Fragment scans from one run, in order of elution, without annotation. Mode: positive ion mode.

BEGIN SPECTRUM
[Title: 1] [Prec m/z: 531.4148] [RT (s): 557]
|m/z|I|
|:---|:---|
|95.0573|0.070|
|98.0704|0.082|
|101.0719|1.000|
|102.0698|0.082|
|158.1255|0.070|
|168.0745|0.103|
|198.9120|0.138|
|212.0422|0.091|
|243.0699|0.070|
|331.0818|0.070|
|371.1708|0.070|
|377.1734|0.109|
|383.7606|0.088|
|431.1611|0.117|
|431.3312|0.103|
|432.3692|0.073|
|499.2579|0.079|
|529.3733|0.161|
END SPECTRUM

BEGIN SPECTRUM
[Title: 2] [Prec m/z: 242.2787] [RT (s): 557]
|m/z|I|
|:---|:---|
|85.1003|1.000|
|142.0754|0.204|
|185.1053|0.204|
|214.9948|0.255|
|223.2094|0.378|
|232.7858|0.326|
END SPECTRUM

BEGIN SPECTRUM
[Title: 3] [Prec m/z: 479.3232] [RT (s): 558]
|m/z|I|
|:---|:---|
|80.9481|0.036|
|98.9849|1.000|
|116.9933|0.087|
|117.0734|0.026|
|124.9388|0.033|
|166.1927|0.028|
|168.0739|0.031|
|189.0874|0.031|
|193.0869|0.030|
|213.1440|0.038|
|267.1700|0.180|
|431.3517|0.189|
|432.2005|0.026|
|432.3599|0.087|
|435.3547|0.068|
|436.3541|0.060|
|437.3599|0.028|
|479.3239|0.438|
END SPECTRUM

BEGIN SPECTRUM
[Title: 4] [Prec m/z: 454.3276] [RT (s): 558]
|m/z|I|
|:---|:---|
|98.9842|0.363|
|107.0865|0.052|
|116.9957|0.061|
|158.1294|0.061|
|175.1427|0.059|
|187.0360|1.000|
|188.0396|0.422|
|203.9026|0.065|
|217.0481|0.043|
|252.2308|0.045|
|289.1544|0.045|
|296.1581|0.050|
|296.3342|0.050|
|410.8721|0.065|
|435.3694|0.124|
|436.3699|0.054|
|437.3582|0.056|
|450.7701|0.072|
END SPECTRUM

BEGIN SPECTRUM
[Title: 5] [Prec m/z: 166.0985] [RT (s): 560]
|m/z|I|
|:---|:---|
|83.0210|0.016|
|83.0616|0.060|
|84.0453|0.032|
|85.0468|0.018|
|107.0625|0.034|
|120.0802|0.017|
|123.0963|0.012|
|123.1349|0.024|
|124.0872|0.496|
|125.0864|0.096|
|137.0677|0.027|
|138.1006|0.012|
|150.0696|0.011|
|151.0094|0.023|
|152.9462|0.018|
|166.0978|1.000|
END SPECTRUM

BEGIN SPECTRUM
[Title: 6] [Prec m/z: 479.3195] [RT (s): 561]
|m/z|I|
|:---|:---|
|98.9832|1.000|
|116.9953|0.121|
|124.9351|0.033|
|161.1317|0.041|
|167.0715|0.041|
|185.0916|0.036|
|267.1732|0.173|
|268.1579|0.034|
|311.1300|0.069|
|313.1592|0.039|
|389.0373|0.036|
|410.2420|0.038|
|423.2366|0.039|
|431.3506|0.055|
|435.3670|0.076|
|436.3607|0.056|
|476.4031|0.056|
|479.3251|0.694|
END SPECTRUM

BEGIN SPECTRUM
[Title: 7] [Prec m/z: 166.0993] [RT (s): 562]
|m/z|I|
|:---|:---|
|84.0424|0.037|
|109.0398|0.027|
|123.0802|0.043|
|123.1064|0.022|
|124.0874|0.535|
|125.0692|0.041|
|125.0879|0.044|
|148.0898|0.057|
|153.0765|0.025|
|166.0986|1.000|
END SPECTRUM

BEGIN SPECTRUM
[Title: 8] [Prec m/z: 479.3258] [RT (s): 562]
|m/z|I|
|:---|:---|
|83.0878|0.040|
|85.1023|0.058|
|98.9829|1.000|
|116.9982|0.087|
|124.9367|0.051|
|145.1355|0.029|
|242.2884|0.091|
|259.0834|0.038|
|267.1743|0.193|
|268.1758|0.067|
|381.3358|0.033|
|431.3514|0.087|
|432.3643|0.032|
|435.3161|0.029|
|435.3707|0.055|
|476.9153|0.034|
|477.3987|0.028|
|479.3219|0.691|
END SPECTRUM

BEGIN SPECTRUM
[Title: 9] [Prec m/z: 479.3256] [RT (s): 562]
|m/z|I|
|:---|:---|
|98.9833|1.000|
|116.9975|0.060|
|124.9317|0.049|
|130.0627|0.035|
|151.0783|0.046|
|191.9086|0.039|
|267.1717|0.355|
|268.1738|0.035|
|302.2509|0.036|
|311.1316|0.070|
|371.7449|0.037|
|432.3586|0.075|
|435.3569|0.220|
|436.3681|0.093|
|437.3757|0.039|
|459.4359|0.035|
|477.3048|0.059|
|479.3242|0.924|
END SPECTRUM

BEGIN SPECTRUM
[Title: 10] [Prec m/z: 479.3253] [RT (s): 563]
|m/z|I|
|:---|:---|
|98.9846|1.000|
|99.9882|0.043|
|116.9932|0.062|
|124.9378|0.076|
|167.0690|0.038|
|267.1711|0.096|
|268.1619|0.035|
|268.1826|0.038|
|269.1901|0.042|
|311.1376|0.055|
|431.3495|0.105|
|432.3640|0.059|
|435.3594|0.192|
|436.3716|0.147|
|437.3541|0.038|
|476.3275|0.038|
|477.2961|0.051|
|479.3237|0.885|
END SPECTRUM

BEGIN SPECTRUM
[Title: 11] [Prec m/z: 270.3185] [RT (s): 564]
|m/z|I|
|:---|:---|
|92.0478|0.032|
|121.1004|0.030|
|126.0926|0.026|
|165.1665|0.021|
|182.1953|0.019|
|188.1200|0.027|
|213.0555|0.031|
|226.2532|0.021|
|227.2454|0.025|
|236.2084|0.051|
|238.9143|0.025|
|253.2474|0.036|
|270.3161|1.000|
END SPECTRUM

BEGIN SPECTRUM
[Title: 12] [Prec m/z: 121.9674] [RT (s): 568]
|m/z|I|
|:---|:---|
|105.0698|0.177|
|107.0733|0.177|
|121.9655|1.000|
END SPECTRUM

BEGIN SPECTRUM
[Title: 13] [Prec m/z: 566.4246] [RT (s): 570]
|m/z|I|
|:---|:---|
|89.0620|0.125|
|132.0985|0.086|
|165.0912|1.000|
|166.0928|0.152|
|282.2799|0.848|
|283.2892|0.242|
|285.8218|0.096|
|299.3069|0.083|
|309.3273|0.157|
|310.3115|0.800|
|311.3165|0.232|
|327.3307|0.177|
|429.3799|0.119|
|434.0089|0.081|
|480.3280|0.221|
|563.3393|0.248|
|563.3904|0.148|
|564.3522|0.090|
END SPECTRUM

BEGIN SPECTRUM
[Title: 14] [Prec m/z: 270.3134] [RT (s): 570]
|m/z|I|
|:---|:---|
|133.0628|0.029|
|151.1702|0.032|
|184.1647|0.023|
|189.1224|0.032|
|211.0531|0.049|
|235.0189|0.021|
|270.3160|1.000|
END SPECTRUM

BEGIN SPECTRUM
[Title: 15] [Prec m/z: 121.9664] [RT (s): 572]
|m/z|I|
|:---|:---|
|121.0870|0.111|
|121.9649|1.000|
|122.0725|0.259|
|122.0934|0.494|
END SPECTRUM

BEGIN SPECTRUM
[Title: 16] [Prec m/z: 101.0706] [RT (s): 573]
|m/z|I|
|:---|:---|
|83.0495|0.044|
|96.4687|0.048|
|101.0706|1.000|
END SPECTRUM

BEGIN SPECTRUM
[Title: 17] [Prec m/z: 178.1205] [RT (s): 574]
|m/z|I|
|:---|:---|
|90.9781|0.038|
|119.0497|0.147|
|120.0818|0.044|
|136.0779|0.057|
|138.1368|0.090|
|152.0851|0.057|
|162.1087|0.052|
|178.1219|1.000|
END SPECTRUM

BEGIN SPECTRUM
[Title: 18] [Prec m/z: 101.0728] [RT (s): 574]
|m/z|I|
|:---|:---|
|98.9802|0.052|
|101.0702|1.000|
END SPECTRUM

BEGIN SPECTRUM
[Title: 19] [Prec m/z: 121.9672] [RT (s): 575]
|m/z|I|
|:---|:---|
|82.0642|0.168|
|94.0671|0.129|
|121.9663|1.000|
END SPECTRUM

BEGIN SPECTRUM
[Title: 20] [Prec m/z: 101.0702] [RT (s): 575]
|m/z|I|
|:---|:---|
|79.5141|0.034|
|101.0709|1.000|
END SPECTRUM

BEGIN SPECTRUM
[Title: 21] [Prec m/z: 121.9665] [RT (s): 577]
|m/z|I|
|:---|:---|
|96.0801|0.103|
|121.9692|1.000|
END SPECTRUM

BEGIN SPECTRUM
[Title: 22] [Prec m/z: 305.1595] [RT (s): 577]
|m/z|I|
|:---|:---|
|151.1120|0.039|
|173.1606|0.044|
|184.9592|0.065|
|212.2443|0.079|
|236.1296|0.046|
|303.1814|0.030|
|305.1577|1.000|
END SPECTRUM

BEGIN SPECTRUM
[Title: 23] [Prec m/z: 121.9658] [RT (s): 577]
|m/z|I|
|:---|:---|
|106.0639|0.052|
|121.9655|1.000|
END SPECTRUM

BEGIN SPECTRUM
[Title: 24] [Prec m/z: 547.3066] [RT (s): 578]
|m/z|I|
|:---|:---|
|109.0758|0.061|
|124.0901|0.055|
|124.9379|0.103|
|165.0938|0.144|
|170.1490|0.065|
|213.9793|0.057|
|284.2921|0.065|
|311.0240|0.061|
|311.1322|0.148|
|316.1317|0.052|
|322.2549|0.072|
|336.9912|0.074|
|412.8661|0.052|
|428.6981|0.074|
|479.3264|1.000|
|480.3230|0.299|
|545.3839|0.172|
|547.3107|0.227|
END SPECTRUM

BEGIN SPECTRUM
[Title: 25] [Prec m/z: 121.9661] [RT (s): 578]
|m/z|I|
|:---|:---|
|82.0688|0.157|
|100.9467|0.076|
|121.9660|1.000|
END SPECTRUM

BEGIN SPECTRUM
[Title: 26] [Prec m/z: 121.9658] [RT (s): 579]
|m/z|I|
|:---|:---|
|82.0664|0.091|
|121.9664|1.000|
END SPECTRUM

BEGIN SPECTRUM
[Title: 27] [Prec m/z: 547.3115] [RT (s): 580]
|m/z|I|
|:---|:---|
|128.1405|0.073|
|142.9441|0.087|
|158.9706|0.083|
|165.0916|0.103|
|208.9120|0.058|
|239.1232|0.054|
|282.2712|0.054|
|319.2118|0.093|
|347.1665|0.056|
|405.8216|0.058|
|479.3208|1.000|
|480.3247|0.419|
|483.0684|0.065|
|509.0222|0.056|
|514.4940|0.058|
|544.4183|0.065|
|545.3871|0.220|
|547.3094|0.121|
END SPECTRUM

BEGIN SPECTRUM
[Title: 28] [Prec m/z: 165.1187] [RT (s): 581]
|m/z|I|
|:---|:---|
|83.0614|0.189|
|84.0428|0.065|
|107.0600|0.073|
|108.0042|0.070|
|122.0661|0.060|
|123.0925|0.119|
|124.0873|1.000|
|125.0553|0.062|
|125.0802|0.187|
|147.0589|0.080|
|148.0839|0.197|
|149.0776|0.093|
END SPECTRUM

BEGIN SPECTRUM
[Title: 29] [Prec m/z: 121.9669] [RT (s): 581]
|m/z|I|
|:---|:---|
|121.0758|0.054|
|121.9664|1.000|
|122.0724|0.087|
|122.0892|0.179|
END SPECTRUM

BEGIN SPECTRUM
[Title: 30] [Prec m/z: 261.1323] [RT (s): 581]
|m/z|I|
|:---|:---|
|90.9751|0.139|
|132.0425|0.062|
|133.0414|0.058|
|173.1066|0.089|
|175.0665|0.103|
|179.1030|0.046|
|189.0734|0.053|
|191.9985|0.067|
|216.0912|0.060|
|228.1430|0.050|
|242.1668|0.065|
|259.1147|0.058|
|261.1300|1.000|
END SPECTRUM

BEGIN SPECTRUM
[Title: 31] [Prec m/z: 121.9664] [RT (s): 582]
|m/z|I|
|:---|:---|
|82.0633|0.048|
|121.9666|1.000|
END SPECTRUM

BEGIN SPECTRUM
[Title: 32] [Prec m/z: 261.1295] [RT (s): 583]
|m/z|I|
|:---|:---|
|145.0669|0.059|
|158.9615|0.044|
|162.0985|0.091|
|164.0434|0.064|
|172.1145|0.053|
|175.0593|0.066|
|202.1244|0.048|
|203.0972|0.030|
|216.8238|0.050|
|220.1201|0.053|
|259.1153|0.036|
|261.1307|1.000|
END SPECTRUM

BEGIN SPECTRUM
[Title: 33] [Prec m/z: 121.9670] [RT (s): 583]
|m/z|I|
|:---|:---|
|82.0642|0.069|
|106.0720|0.110|
|121.9654|1.000|
END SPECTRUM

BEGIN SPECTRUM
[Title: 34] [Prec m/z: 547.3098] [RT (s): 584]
|m/z|I|
|:---|:---|
|121.0223|0.066|
|124.9335|0.045|
|157.1251|0.045|
|190.0803|0.039|
|211.0415|0.041|
|250.2436|0.034|
|250.7962|0.036|
|317.0253|0.033|
|327.9760|0.033|
|479.3246|1.000|
|480.1820|0.055|
|480.3221|0.247|
|481.3162|0.071|
|501.9923|0.039|
|544.4185|0.124|
|544.5264|0.037|
|545.3657|0.130|
|545.4348|0.097|
END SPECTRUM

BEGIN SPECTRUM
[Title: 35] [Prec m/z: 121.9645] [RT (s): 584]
|m/z|I|
|:---|:---|
|103.9553|0.042|
|121.9658|1.000|
END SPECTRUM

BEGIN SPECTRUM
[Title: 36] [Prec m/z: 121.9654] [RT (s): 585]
|m/z|I|
|:---|:---|
|121.0727|0.082|
|121.9651|1.000|
|122.0960|0.199|
END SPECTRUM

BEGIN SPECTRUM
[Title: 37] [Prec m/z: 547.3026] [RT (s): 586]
|m/z|I|
|:---|:---|
|87.0425|0.071|
|133.0872|0.034|
|160.0710|0.045|
|165.0901|0.107|
|169.0390|0.037|
|190.0846|0.052|
|204.9191|0.041|
|219.0613|0.034|
|233.1318|0.051|
|477.6993|0.047|
|479.3222|1.000|
|480.3263|0.396|
|481.3363|0.036|
|489.3687|0.047|
|544.3672|0.064|
|544.4280|0.169|
|545.3938|0.088|
|545.4499|0.080|
END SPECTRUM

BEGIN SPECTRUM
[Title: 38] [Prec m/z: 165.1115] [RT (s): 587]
|m/z|I|
|:---|:---|
|83.0597|0.096|
|84.0596|0.089|
|107.0613|0.052|
|123.0895|0.067|
|124.0875|0.941|
|125.0563|0.072|
|125.0728|0.044|
|125.0885|0.081|
|147.1590|0.059|
|148.0851|0.054|
|165.1127|1.000|
END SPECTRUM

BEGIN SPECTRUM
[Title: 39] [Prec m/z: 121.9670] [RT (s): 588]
|m/z|I|
|:---|:---|
|83.0631|0.084|
|90.9342|0.129|
|95.0651|0.125|
|116.9743|0.061|
|121.9668|1.000|
END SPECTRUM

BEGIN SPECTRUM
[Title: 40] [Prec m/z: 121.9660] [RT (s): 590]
|m/z|I|
|:---|:---|
|82.0622|0.034|
|103.9525|0.027|
|106.0797|0.041|
|121.9655|1.000|
END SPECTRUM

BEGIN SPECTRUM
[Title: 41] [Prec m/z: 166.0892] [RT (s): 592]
|m/z|I|
|:---|:---|
|83.0611|0.037|
|84.0444|0.088|
|85.0450|0.049|
|86.0320|0.024|
|123.0885|0.045|
|124.0575|0.041|
|124.0873|1.000|
|125.0833|0.202|
|126.0694|0.023|
|130.0693|0.070|
|137.1058|0.037|
|147.0927|0.029|
|148.0876|0.105|
|149.0816|0.081|
END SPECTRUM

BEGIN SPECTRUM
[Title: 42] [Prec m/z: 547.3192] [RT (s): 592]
|m/z|I|
|:---|:---|
|126.9780|0.039|
|164.0827|0.047|
|165.0916|0.036|
|222.9845|0.049|
|232.1330|0.083|
|295.0858|0.039|
|298.3571|0.046|
|382.9943|0.037|
|442.9556|0.043|
|478.0672|0.040|
|479.3231|1.000|
|480.2797|0.059|
|480.3287|0.212|
|481.3409|0.068|
|524.7029|0.066|
|544.4394|0.229|
|545.3909|0.141|
|545.4315|0.298|
END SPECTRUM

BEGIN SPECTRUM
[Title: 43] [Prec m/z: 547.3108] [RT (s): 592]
|m/z|I|
|:---|:---|
|124.9384|0.060|
|158.9578|0.039|
|166.0982|0.043|
|177.0866|0.047|
|195.9730|0.050|
|208.8898|0.040|
|232.1363|0.089|
|311.1453|0.062|
|479.3228|1.000|
|480.3230|0.333|
|497.3253|0.044|
|497.9655|0.044|
|544.3763|0.042|
|544.4368|0.238|
|545.3613|0.050|
|545.3939|0.082|
|545.4431|0.208|
|547.3091|0.149|
END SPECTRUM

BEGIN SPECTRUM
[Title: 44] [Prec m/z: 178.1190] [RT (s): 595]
|m/z|I|
|:---|:---|
|105.0565|0.342|
|119.0495|1.000|
|121.0610|0.183|
|127.0494|0.183|
|132.0741|0.142|
|137.0857|0.267|
|148.0989|0.267|
END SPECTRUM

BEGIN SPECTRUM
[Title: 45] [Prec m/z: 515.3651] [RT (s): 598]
|m/z|I|
|:---|:---|
|83.0597|0.641|
|90.9781|0.693|
|104.9918|0.641|
|156.9948|1.000|
|190.8985|0.769|
|258.2644|0.641|
|264.2721|0.693|
|273.2543|0.616|
|349.1233|0.616|
|350.9805|0.641|
|353.8025|0.820|
|370.9833|0.795|
|386.9715|0.923|
|399.3292|0.846|
|411.2700|0.616|
|467.3872|0.590|
|469.3011|0.949|
|479.3196|0.846|
END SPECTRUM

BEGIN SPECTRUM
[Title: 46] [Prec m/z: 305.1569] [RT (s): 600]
|m/z|I|
|:---|:---|
|82.9236|0.101|
|91.0537|0.056|
|168.0414|0.184|
|190.0198|0.141|
|201.1207|0.061|
|207.1299|0.061|
|212.2476|0.080|
|213.2484|0.051|
|236.9968|0.059|
|257.1318|0.083|
|258.0285|0.085|
|259.0296|0.088|
|260.1565|0.061|
|264.9576|0.088|
|303.1003|0.067|
|305.1600|1.000|
END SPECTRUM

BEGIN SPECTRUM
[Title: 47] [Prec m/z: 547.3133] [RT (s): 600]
|m/z|I|
|:---|:---|
|155.0980|0.031|
|170.0270|0.031|
|211.0430|0.027|
|250.1374|0.032|
|264.2711|0.078|
|337.2929|0.040|
|409.9863|0.030|
|411.2621|0.027|
|479.3248|1.000|
|480.2971|0.037|
|480.3322|0.254|
|481.3369|0.044|
|504.0399|0.039|
|544.4144|0.081|
|545.3734|0.057|
|545.4368|0.054|
|545.5551|0.031|
|547.3168|0.244|
END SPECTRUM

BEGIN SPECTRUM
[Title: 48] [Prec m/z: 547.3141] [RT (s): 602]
|m/z|I|
|:---|:---|
|81.0706|0.041|
|118.0864|0.044|
|140.0651|0.045|
|165.1016|0.057|
|175.9560|0.046|
|276.9477|0.045|
|333.9686|0.041|
|343.2410|0.049|
|402.9872|0.048|
|473.1644|0.042|
|479.3242|1.000|
|480.3287|0.316|
|480.5732|0.044|
|482.7868|0.046|
|545.2683|0.039|
|545.3504|0.062|
|545.3929|0.045|
|545.5063|0.080|
END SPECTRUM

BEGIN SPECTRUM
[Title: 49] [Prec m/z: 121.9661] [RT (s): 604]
|m/z|I|
|:---|:---|
|80.9414|0.035|
|121.9662|1.000|
END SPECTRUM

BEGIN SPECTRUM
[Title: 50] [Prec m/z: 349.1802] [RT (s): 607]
|m/z|I|
|:---|:---|
|180.1080|0.778|
|205.0695|0.528|
|212.0392|0.639|
|223.0954|0.500|
|241.1147|0.500|
|268.0530|0.556|
|290.1737|0.444|
|291.1894|0.639|
|308.9993|0.695|
|347.0384|1.000|
|347.2947|0.528|
END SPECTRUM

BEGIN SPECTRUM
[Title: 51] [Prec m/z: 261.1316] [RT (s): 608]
|m/z|I|
|:---|:---|
|83.0837|0.052|
|126.0273|0.058|
|147.0609|0.071|
|204.1200|0.115|
|221.1231|0.082|
|261.1288|1.000|
END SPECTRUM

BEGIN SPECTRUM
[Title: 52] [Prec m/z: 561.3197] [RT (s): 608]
|m/z|I|
|:---|:---|
|90.9769|0.167|
|98.9836|0.167|
|124.0884|0.082|
|158.9615|0.092|
|165.0874|0.077|
|226.9515|0.115|
|310.3165|0.117|
|387.0360|0.072|
|411.2501|0.072|
|435.0959|0.085|
|457.2717|0.075|
|479.3241|0.082|
|558.4277|0.135|
|559.3791|0.713|
|559.4578|0.145|
|559.5217|0.419|
|559.8177|0.080|
|561.3279|1.000|
END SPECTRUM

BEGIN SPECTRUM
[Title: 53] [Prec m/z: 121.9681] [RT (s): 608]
|m/z|I|
|:---|:---|
|103.9608|0.064|
|121.9662|1.000|
END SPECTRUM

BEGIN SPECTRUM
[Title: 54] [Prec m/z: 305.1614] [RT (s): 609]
|m/z|I|
|:---|:---|
|82.9429|0.212|
|91.0560|1.000|
|104.0070|0.303|
|105.0675|0.374|
|145.9984|0.283|
|148.0097|0.232|
|176.0832|0.242|
|190.0169|0.273|
|212.2414|0.424|
|240.1654|0.202|
|257.9947|0.273|
|258.1565|0.263|
|259.0073|0.182|
|261.0734|0.353|
|263.0032|0.283|
|286.8369|0.444|
|303.1445|0.566|
|303.3022|0.212|
END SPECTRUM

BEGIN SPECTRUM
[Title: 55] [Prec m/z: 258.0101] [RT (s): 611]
|m/z|I|
|:---|:---|
|87.9773|0.091|
|90.9772|1.000|
|94.0018|0.135|
|104.0092|0.069|
|123.9252|0.116|
|147.0131|0.081|
|172.9937|0.081|
|189.0473|0.069|
|200.1017|0.088|
|218.1579|0.097|
|219.0694|0.053|
END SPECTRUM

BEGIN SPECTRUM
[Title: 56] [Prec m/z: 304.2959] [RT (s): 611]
|m/z|I|
|:---|:---|
|91.0545|0.148|
|113.0589|0.346|
|138.9071|0.136|
|151.0087|0.154|
|155.9626|0.111|
|168.0388|0.123|
|174.9542|0.198|
|189.9966|0.235|
|190.0157|0.191|
|212.2430|0.407|
|213.2409|0.198|
|257.3156|0.148|
|302.2454|0.136|
|302.3025|0.395|
|304.2991|1.000|
END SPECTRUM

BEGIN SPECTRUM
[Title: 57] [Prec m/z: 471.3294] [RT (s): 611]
|m/z|I|
|:---|:---|
|107.0866|0.054|
|132.9884|0.064|
|169.0374|0.064|
|191.1084|0.067|
|199.0947|0.094|
|216.9226|0.109|
|266.9269|0.057|
|283.1557|0.081|
|305.2405|0.062|
|336.9308|0.057|
|340.1706|0.072|
|406.4691|0.062|
|407.1951|0.059|
|448.9955|0.067|
|468.4114|0.062|
|469.2012|0.069|
|469.3136|0.091|
|471.3270|1.000|
END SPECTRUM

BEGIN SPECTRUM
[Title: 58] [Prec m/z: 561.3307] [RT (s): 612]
|m/z|I|
|:---|:---|
|92.9596|0.065|
|124.0918|0.071|
|126.0691|0.126|
|147.0185|0.098|
|158.9605|0.068|
|178.0804|0.083|
|226.9494|0.128|
|269.0090|0.071|
|281.2939|0.071|
|303.0498|0.116|
|310.3130|0.161|
|515.3204|0.176|
|524.3333|0.065|
|558.4617|0.081|
|559.3113|0.141|
|559.3815|0.987|
|559.5126|0.433|
|561.3238|1.000|
END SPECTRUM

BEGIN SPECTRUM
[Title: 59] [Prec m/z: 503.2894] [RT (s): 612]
|m/z|I|
|:---|:---|
|190.0145|0.077|
|204.9864|0.068|
|227.9686|0.093|
|264.9797|0.059|
|298.9782|0.075|
|299.1126|0.059|
|302.9639|0.059|
|303.8425|0.084|
|322.9732|0.071|
|355.1150|0.064|
|385.1829|0.059|
|411.2298|0.059|
|415.2395|0.059|
|457.2650|0.112|
|458.2841|0.057|
|501.3443|0.385|
|501.3990|0.098|
|503.2844|1.000|
END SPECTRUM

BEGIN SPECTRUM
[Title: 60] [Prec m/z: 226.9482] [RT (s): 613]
|m/z|I|
|:---|:---|
|85.0999|0.052|
|90.9267|0.046|
|90.9765|1.000|
|97.1006|0.047|
|108.9925|0.086|
|124.0795|0.046|
|135.8210|0.050|
|140.9805|0.043|
|158.9634|0.497|
|161.9667|0.031|
|170.0329|0.030|
|172.0848|0.033|
|184.1092|0.056|
|184.1971|0.040|
|203.0023|0.025|
END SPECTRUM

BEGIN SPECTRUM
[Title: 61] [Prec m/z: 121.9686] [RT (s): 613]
|m/z|I|
|:---|:---|
|77.0770|0.048|
|98.9506|0.024|
|108.9461|0.038|
|121.9660|1.000|
END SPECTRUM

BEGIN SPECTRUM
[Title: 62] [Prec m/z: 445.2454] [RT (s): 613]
|m/z|I|
|:---|:---|
|107.9663|0.048|
|147.0077|0.041|
|166.0956|0.045|
|173.0778|0.045|
|190.9028|0.064|
|206.8919|0.043|
|263.9185|0.068|
|272.3342|0.043|
|278.9097|0.043|
|334.8849|0.064|
|345.1152|0.062|
|377.2288|0.043|
|404.9834|0.060|
|442.3782|0.060|
|443.2885|0.176|
|443.3309|0.157|
|443.3936|0.058|
|445.2414|1.000|
END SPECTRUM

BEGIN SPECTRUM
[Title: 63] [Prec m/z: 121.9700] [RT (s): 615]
|m/z|I|
|:---|:---|
|103.9542|1.000|
END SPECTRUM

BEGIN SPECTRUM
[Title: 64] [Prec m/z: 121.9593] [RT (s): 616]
|m/z|I|
|:---|:---|
|80.9412|1.000|
END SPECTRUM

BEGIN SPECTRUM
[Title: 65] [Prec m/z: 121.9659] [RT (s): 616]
|m/z|I|
|:---|:---|
|121.0779|0.048|
|121.1042|0.045|
|121.9657|1.000|
|122.0705|0.082|
|122.0924|0.077|
END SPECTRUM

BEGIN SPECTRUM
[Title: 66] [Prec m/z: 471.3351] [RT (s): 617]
|m/z|I|
|:---|:---|
|90.9786|0.547|
|147.0121|0.266|
|189.9369|0.297|
|191.1721|0.453|
|233.0252|1.000|
|269.9990|0.391|
|284.9902|0.375|
|303.0006|0.469|
|322.9597|0.375|
|336.7978|0.359|
|348.1704|0.328|
|403.0098|0.281|
|403.1833|0.422|
|403.2433|0.266|
|419.0213|0.312|
|425.9867|0.375|
|468.4198|0.594|
|469.3229|0.844|
END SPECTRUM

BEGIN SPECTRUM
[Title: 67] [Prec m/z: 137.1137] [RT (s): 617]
|m/z|I|
|:---|:---|
|120.0790|1.000|
END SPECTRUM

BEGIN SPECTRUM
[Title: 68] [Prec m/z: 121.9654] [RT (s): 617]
|m/z|I|
|:---|:---|
|121.9664|1.000|
|122.0973|0.054|
END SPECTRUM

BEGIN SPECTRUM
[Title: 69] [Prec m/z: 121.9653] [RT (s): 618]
|m/z|I|
|:---|:---|
|103.0830|0.057|
|121.9657|1.000|
END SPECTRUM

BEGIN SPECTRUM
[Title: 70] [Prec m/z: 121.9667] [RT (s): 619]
|m/z|I|
|:---|:---|
|103.9518|0.065|
|106.0675|0.036|
|107.0583|0.022|
|121.9670|1.000|
END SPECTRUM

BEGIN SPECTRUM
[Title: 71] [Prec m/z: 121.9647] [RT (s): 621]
|m/z|I|
|:---|:---|
|95.0538|0.021|
|103.9589|0.025|
|121.9657|1.000|
END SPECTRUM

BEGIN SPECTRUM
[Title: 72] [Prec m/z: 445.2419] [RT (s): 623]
|m/z|I|
|:---|:---|
|138.9604|0.048|
|208.0253|0.036|
|226.9487|0.054|
|241.1031|0.042|
|252.8791|0.046|
|297.0158|0.052|
|354.1860|0.061|
|359.0470|0.060|
|374.9684|0.103|
|377.1162|0.036|
|399.2295|0.069|
|417.0477|0.065|
|442.3209|0.050|
|443.3012|0.433|
|443.3436|0.139|
|445.2439|1.000|
END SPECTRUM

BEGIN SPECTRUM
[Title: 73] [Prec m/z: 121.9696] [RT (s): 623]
|m/z|I|
|:---|:---|
|83.0611|1.000|
|103.9516|0.607|
|119.0484|0.786|
END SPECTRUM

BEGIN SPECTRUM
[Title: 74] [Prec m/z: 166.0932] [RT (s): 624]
|m/z|I|
|:---|:---|
|83.0614|0.065|
|84.0431|0.051|
|107.0619|0.056|
|121.0738|0.046|
|124.0872|1.000|
|125.0720|0.065|
|126.0822|0.072|
|138.0952|0.036|
|147.8527|0.041|
|148.0862|0.200|
END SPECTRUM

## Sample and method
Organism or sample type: Homo sapiens
Acquired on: maXis impact HD
Preparation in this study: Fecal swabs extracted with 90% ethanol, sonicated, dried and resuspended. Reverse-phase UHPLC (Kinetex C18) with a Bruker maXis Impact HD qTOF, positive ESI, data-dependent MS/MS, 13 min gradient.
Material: stool (fecal swab)
Extract: 90% ethanol-water
Method: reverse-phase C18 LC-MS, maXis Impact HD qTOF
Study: American Gut Phase 1 - Metabolomics
Accession: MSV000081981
